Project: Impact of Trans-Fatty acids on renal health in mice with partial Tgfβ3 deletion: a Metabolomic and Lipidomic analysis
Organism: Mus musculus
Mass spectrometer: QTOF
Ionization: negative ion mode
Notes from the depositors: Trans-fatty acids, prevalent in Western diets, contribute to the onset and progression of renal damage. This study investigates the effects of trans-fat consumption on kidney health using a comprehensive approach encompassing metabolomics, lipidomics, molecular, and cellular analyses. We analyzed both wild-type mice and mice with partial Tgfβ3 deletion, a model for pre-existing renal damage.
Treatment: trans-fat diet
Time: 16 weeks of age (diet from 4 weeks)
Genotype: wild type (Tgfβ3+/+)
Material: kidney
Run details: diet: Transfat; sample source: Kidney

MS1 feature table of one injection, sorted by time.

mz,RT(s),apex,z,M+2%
152.899,1301,1.7e3,-,-
451.969,1301,1.4e3,-,-
440.885,1301,1.2e3,-,-
289.935,1301,1.1e3,-,-
200.986,1301,9.8e2,-,-
1262.192,1303,1.2e3,-,-
742.077,1304,1.1e3,-,-
457.787,1304,1.1e3,-,-
518.030,1304,9.9e2,-,-
219.966,1305,2.7e3,-,-
378.919,1305,1.3e3,-,-
121.029,1305,1.3e3,-,-
184.921,1305,1.2e3,-,-
439.812,1305,1.0e3,-,-
618.778,1306,1.3e3,-,-
293.877,1306,1.0e3,-,-
371.002,1307,9.8e2,-,-
756.075,1309,1.2e3,-,-
56.964,1309,9.9e2,-,-
523.778,1310,2.0e3,-,-
270.977,1310,1.3e3,-,-
124.934,1311,1.0e3,-,-
260.916,1312,1.3e3,-,-
144.869,1312,1.2e3,-,-
234.912,1312,1.1e3,-,-
1037.157,1312,1.0e3,-,-
1264.180,1313,1.2e3,-,-
404.857,1313,1.1e3,-,-
121.030,1314,1.1e3,-,-
455.792,1315,1.9e3,-,-
1261.207,1315,1.2e3,-,-
1273.208,1316,1.8e3,1,67
134.865,1316,1.4e3,-,-
688.760,1316,1.1e3,-,-
148.949,1316,1.1e3,-,-
172.991,1317,2.0e3,-,-
236.947,1317,1.6e3,-,-
1259.211,1317,1.5e3,-,-
151.893,1317,1.2e3,-,-
480.812,1317,1.1e3,-,-
56.944,1317,1.1e3,-,-
303.882,1318,1.4e3,-,-
297.827,1318,1.2e3,-,-
880.085,1318,1.1e3,-,-
1028.123,1318,1.1e3,-,-
371.003,1318,1.1e3,-,-
622.766,1318,1.1e3,-,-
337.205,1318,1.0e3,-,-
303.862,1319,1.4e3,-,-
88.933,1319,1.1e3,-,-
246.936,1319,1.1e3,-,-
250.940,1319,1.0e3,-,-
954.103,1320,1.0e3,-,-
453.787,1322,2.4e3,-,-
484.824,1322,1.4e3,-,-
252.996,1322,1.1e3,-,-
166.923,1322,1.1e3,-,-
1263.188,1322,1.0e3,-,-
1244.232,1322,1.0e3,-,-
806.066,1323,1.1e3,-,-
219.868,1324,1.1e3,-,-
248.937,1325,1.2e3,-,-
128.932,1325,1.1e3,-,-
476.829,1325,1.1e3,-,-
201.893,1325,9.8e2,-,-
233.946,1326,1.5e3,-,-
344.862,1326,1.1e3,-,-
750.959,1326,1.0e3,-,-
474.980,1326,9.7e2,-,-
460.990,1327,9.9e2,-,-
342.850,1329,1.6e3,-,-
404.852,1329,1.4e3,-,-
281.952,1329,1.3e3,-,-
726.099,1329,1.1e3,-,-
524.848,1329,1.0e3,-,-
1347.227,1330,1.0e3,1,-
525.772,1331,1.3e3,-,-
1047.937,1331,1.1e3,-,-
480.811,1331,9.8e2,-,-
248.883,1332,1.7e3,-,-
524.978,1332,1.1e3,-,-
305.862,1333,2.5e3,-,-
350.860,1333,2.4e3,-,-
342.851,1333,1.3e3,-,-
412.895,1333,9.7e2,-,-
521.774,1334,2.4e3,-,-
234.912,1335,1.2e3,-,-
676.791,1335,1.0e3,-,-
437.814,1337,2.8e3,-,-
188.933,1337,2.6e3,-,-
56.943,1337,1.2e3,-,-
829.093,1337,1.2e3,-,-
324.998,1337,1.0e3,-,-
745.045,1337,1.0e3,-,-
188.887,1338,1.8e3,-,-
170.988,1338,1.8e3,-,-
392.882,1338,1.0e3,-,-
166.866,1338,1.0e3,-,-
1324.198,1339,1.3e3,1,93
489.827,1339,1.2e3,-,-
657.746,1339,9.9e2,-,-
188.947,1340,2.1e3,-,-
180.915,1340,2.0e3,-,-
316.948,1340,1.2e3,-,-
656.031,1340,1.1e3,-,-
352.925,1340,1.0e3,-,-
148.943,1340,9.7e2,-,-
1332.229,1341,1.3e3,1,80
236.948,1341,1.3e3,-,-
116.986,1341,1.0e3,-,-
74.954,1341,1.0e3,-,-
219.870,1342,1.1e3,-,-
377.946,1342,1.1e3,-,-
1322.206,1342,9.9e2,1,-
121.029,1343,1.3e3,-,-
276.899,1344,1.3e3,-,-
1036.153,1344,1.0e3,-,-
796.737,1345,9.9e2,-,-
267.934,1346,1.4e3,-,-
274.863,1346,1.3e3,-,-
260.865,1346,1.2e3,-,-
144.992,1347,2.9e3,-,-
308.860,1347,2.2e3,-,-
296.991,1347,1.9e3,-,-
258.982,1347,1.7e3,-,-
460.988,1347,1.2e3,-,-
132.868,1347,1.2e3,-,-
371.001,1347,1.1e3,-,-
439.816,1348,1.1e3,-,-
304.983,1349,1.5e3,-,-
205.985,1349,1.1e3,-,-
328.982,1350,3.1e3,-,-
215.866,1350,2.1e3,-,-
88.934,1350,1.1e3,-,-
741.080,1350,1.0e3,-,-
186.886,1351,1.1e3,-,-
470.838,1351,1.0e3,-,-
592.046,1351,9.8e2,-,-
278.854,1351,9.8e2,-,-
1200.186,1351,9.8e2,-,-
148.917,1352,1.8e3,-,-
291.884,1352,1.3e3,-,-
560.978,1352,1.3e3,-,-
525.772,1352,1.2e3,-,-
104.996,1352,1.1e3,-,-
610.974,1352,1.1e3,-,-
319.890,1352,1.0e3,-,-
255.939,1352,9.8e2,-,-
244.985,1353,3.0e3,-,-
236.925,1353,1.4e3,-,-
56.964,1353,1.1e3,-,-
128.933,1353,1.0e3,-,-
264.998,1353,1.0e3,-,-
510.981,1354,1.2e3,-,-
440.884,1354,9.8e2,-,-
208.984,1355,1.8e3,-,-
56.944,1355,1.2e3,-,-
321.891,1355,1.2e3,-,-
116.986,1355,9.7e2,-,-
378.981,1356,1.6e3,-,-
154.992,1356,1.5e3,-,-
494.872,1356,1.2e3,-,-
233.946,1356,1.2e3,-,-
726.099,1356,1.2e3,-,-
688.759,1356,1.0e3,-,-
219.868,1356,9.9e2,-,-
337.870,1357,1.0e3,-,-
384.862,1357,1.0e3,-,-
188.947,1358,1.8e3,-,-
498.787,1358,1.3e3,-,-
524.978,1358,1.1e3,-,-
474.980,1359,1.2e3,-,-
424.984,1359,1.2e3,-,-
151.894,1359,1.0e3,-,-
404.977,1360,1.2e3,-,-
374.985,1360,1.2e3,-,-
622.769,1360,9.7e2,-,-
412.997,1361,1.3e3,-,-
676.966,1362,1.7e3,-,-
250.983,1362,1.4e3,-,-
484.821,1362,1.1e3,-,-
184.919,1362,1.1e3,-,-
576.973,1363,1.6e3,-,-
457.786,1363,1.2e3,-,-
592.964,1364,3.1e3,-,-
394.976,1364,2.8e3,-,-
562.971,1364,1.8e3,-,-
626.970,1364,1.5e3,-,-
330.895,1364,1.1e3,-,-
574.968,1364,1.1e3,-,-
234.912,1364,1.1e3,-,-
393.980,1364,9.9e2,-,-
104.996,1364,9.9e2,-,-
550.973,1365,2.0e3,-,-
612.967,1365,1.8e3,-,-
512.973,1365,1.6e3,-,-
354.980,1365,1.5e3,-,-
462.978,1365,1.4e3,-,-
772.950,1365,1.0e3,-,-
268.897,1365,9.9e2,-,-
293.877,1365,9.9e2,-,-
137.873,1365,9.8e2,-,-
900.950,1365,9.7e2,-,-
650.966,1366,2.8e3,-,-
93.035,1366,1.9e3,-,-
726.963,1366,1.7e3,-,-
218.985,1366,1.6e3,-,-
171.875,1366,1.6e3,-,-
404.853,1366,1.4e3,-,-
500.976,1366,1.3e3,-,-
290.986,1366,1.3e3,-,-
306.862,1366,1.2e3,-,-
200.986,1366,1.1e3,-,-
762.954,1366,1.0e3,-,-
595.966,1367,2.6e3,-,-
344.979,1367,2.0e3,-,-
674.956,1367,1.5e3,-,-
254.987,1367,1.5e3,-,-
216.872,1367,1.4e3,-,-
526.978,1367,1.2e3,-,-
378.080,1367,1.1e3,-,-
1333.229,1367,1.0e3,-,-
228.990,1368,3.2e3,-,-
794.622,1368,2.2e3,1,-
157.931,1368,1.2e3,-,-
822.946,1368,1.1e3,-,-
480.814,1368,1.1e3,-,-
1346.226,1368,1.1e3,-,-
754.973,1368,1.0e3,-,-
552.793,1369,1.2e3,-,-
428.978,1369,1.1e3,-,-
746.965,1369,1.0e3,-,-
660.971,1370,1.1e3,-,-
1347.227,1371,1.1e3,-,-
542.822,1371,1.1e3,-,-
474.192,1371,9.9e2,-,-
168.989,1372,3.3e3,-,-
600.970,1372,2.6e3,-,-
642.960,1372,2.3e3,-,-
700.962,1372,2.2e3,-,-
545.970,1372,1.6e3,-,-
312.173,1372,1.0e3,-,-
207.832,1372,9.8e2,-,-
303.882,1373,1.2e3,-,-
706.958,1373,1.1e3,-,-
815.099,1373,1.1e3,-,-
624.962,1374,1.3e3,-,-
181.992,1374,1.3e3,-,-
166.867,1374,1.0e3,-,-
291.883,1375,1.2e3,-,-
806.969,1375,9.9e2,-,-
465.918,1375,9.9e2,-,-
322.978,1376,9.8e2,-,-
631.964,1377,3.4e3,-,-
418.848,1377,1.3e3,-,-
217.952,1377,1.1e3,-,-
696.968,1377,1.1e3,-,-
670.029,1377,1.0e3,-,-
96.939,1378,1.5e3,-,-
221.025,1378,1.2e3,-,-
116.986,1378,1.1e3,-,-
56.964,1378,1.0e3,-,-
1332.229,1378,9.8e2,-,-
309.858,1379,1.8e3,-,-
790.957,1379,1.0e3,-,-
110.978,1380,1.9e3,-,-
233.945,1380,1.5e3,-,-
372.974,1380,1.1e3,-,-
840.954,1380,9.8e2,-,-
426.891,1381,1.1e3,-,-
524.848,1381,1.0e3,-,-
366.906,1382,2.8e3,-,-
188.946,1382,2.0e3,-,-
219.951,1383,1.5e3,-,-
128.932,1383,1.3e3,-,-
524.979,1383,1.0e3,-,-
1325.197,1383,1.0e3,-,-
188.933,1384,2.3e3,-,-
662.963,1385,1.7e3,-,-
722.953,1385,1.0e3,-,-
579.808,1385,9.9e2,-,-
806.065,1385,9.8e2,-,-
236.928,1386,1.3e3,-,-
276.897,1386,1.3e3,-,-
148.942,1386,1.1e3,-,-
880.085,1388,1.3e3,-,-
466.827,1388,1.2e3,-,-
756.956,1388,1.1e3,-,-
451.969,1388,1.0e3,-,-
225.915,1389,1.3e3,-,-
952.105,1389,1.1e3,-,-
384.863,1389,1.1e3,-,-
489.826,1390,1.3e3,-,-
878.087,1390,1.2e3,1,-
341.109,1390,1.1e3,-,-
121.030,1390,1.1e3,-,-
367.900,1390,1.0e3,-,-
412.996,1390,1.0e3,-,-
233.942,1392,1.3e3,-,-
337.872,1392,1.1e3,-,-
710.968,1392,9.9e2,-,-
393.172,1393,9.9e2,-,-
444.009,1394,1.1e3,-,-
293.877,1394,1.0e3,-,-
412.892,1395,1.1e3,-,-
291.882,1396,1.2e3,-,-
88.934,1396,1.1e3,-,-
1398.219,1396,1.0e3,-,-
321.895,1396,9.9e2,-,-
815.098,1396,9.7e2,-,-
745.955,1397,3.4e3,-,-
256.933,1397,1.3e3,-,-
498.786,1397,1.0e3,-,-
386.983,1397,9.7e2,-,-
303.862,1398,1.2e3,-,-
84.939,1398,1.1e3,-,-
148.940,1398,1.1e3,-,-
392.883,1399,1.1e3,-,-
352.925,1399,1.1e3,-,-
276.896,1400,1.2e3,-,-
144.922,1400,1.2e3,-,-
291.886,1400,1.0e3,-,-
319.890,1400,1.0e3,-,-
365.889,1400,9.9e2,-,-
724.952,1401,1.6e3,-,-
162.933,1401,1.5e3,-,-
157.931,1401,1.3e3,-,-
439.816,1401,1.0e3,-,-
344.861,1401,1.0e3,-,-
255.010,1402,1.1e3,-,-
776.959,1403,1.4e3,-,-
188.938,1404,2.2e3,-,-
730.050,1404,1.2e3,-,-
225.897,1405,1.2e3,-,-
470.838,1405,1.0e3,-,-
390.876,1405,9.9e2,-,-
449.970,1406,1.2e3,-,-
384.862,1406,1.1e3,-,-
670.777,1406,1.0e3,-,-
712.959,1407,1.4e3,-,-
804.069,1407,1.1e3,-,-
232.892,1407,1.1e3,-,-
184.920,1408,1.2e3,-,-
301.932,1408,1.1e3,-,-
233.937,1409,1.5e3,-,-
205.985,1409,1.2e3,-,-
128.932,1409,1.0e3,-,-
290.932,1409,9.7e2,-,-
294.953,1410,1.3e3,-,-
608.806,1410,1.3e3,-,-
344.863,1410,1.2e3,-,-
116.986,1410,1.1e3,-,-
310.860,1411,1.1e3,-,-
412.999,1411,1.1e3,-,-
134.988,1411,1.0e3,-,-
70.999,1412,1.2e3,-,-
806.066,1412,1.0e3,-,-
556.813,1414,1.1e3,-,-
656.031,1414,9.9e2,-,-
148.945,1415,1.1e3,-,-
312.172,1415,1.1e3,-,-
319.889,1416,1.1e3,-,-
236.927,1417,1.5e3,-,-
260.865,1417,1.1e3,-,-
321.894,1417,1.0e3,-,-
236.948,1418,1.1e3,-,-
230.912,1418,1.0e3,-,-
521.991,1419,1.5e3,-,-
165.041,1419,1.4e3,-,-
756.954,1420,1.0e3,-,-
304.983,1421,1.0e3,-,-
116.928,1423,1.3e3,-,-
321.892,1424,1.2e3,-,-
144.921,1424,1.1e3,-,-
548.799,1426,1.1e3,-,-
219.951,1427,1.6e3,-,-
489.827,1427,1.0e3,-,-
484.822,1427,1.0e3,-,-
444.011,1427,9.9e2,-,-
178.953,1428,1.2e3,-,-
56.944,1428,1.2e3,-,-
276.897,1428,1.2e3,-,-
229.918,1428,1.0e3,-,-
217.952,1428,1.0e3,-,-
86.954,1431,3.2e3,-,-
330.895,1431,1.2e3,-,-
465.918,1431,1.1e3,-,-
233.946,1432,1.2e3,-,-
116.929,1432,1.1e3,-,-
74.954,1432,1.1e3,-,-
148.946,1432,1.0e3,-,-
378.080,1433,1.3e3,-,-
262.910,1433,1.0e3,-,-
207.920,1434,2.1e3,-,-
247.934,1435,9.9e2,-,-
756.746,1435,9.9e2,-,-
604.797,1436,1.0e3,-,-
750.958,1437,1.9e3,-,-
192.891,1437,1.1e3,-,-
686.758,1438,9.9e2,-,-
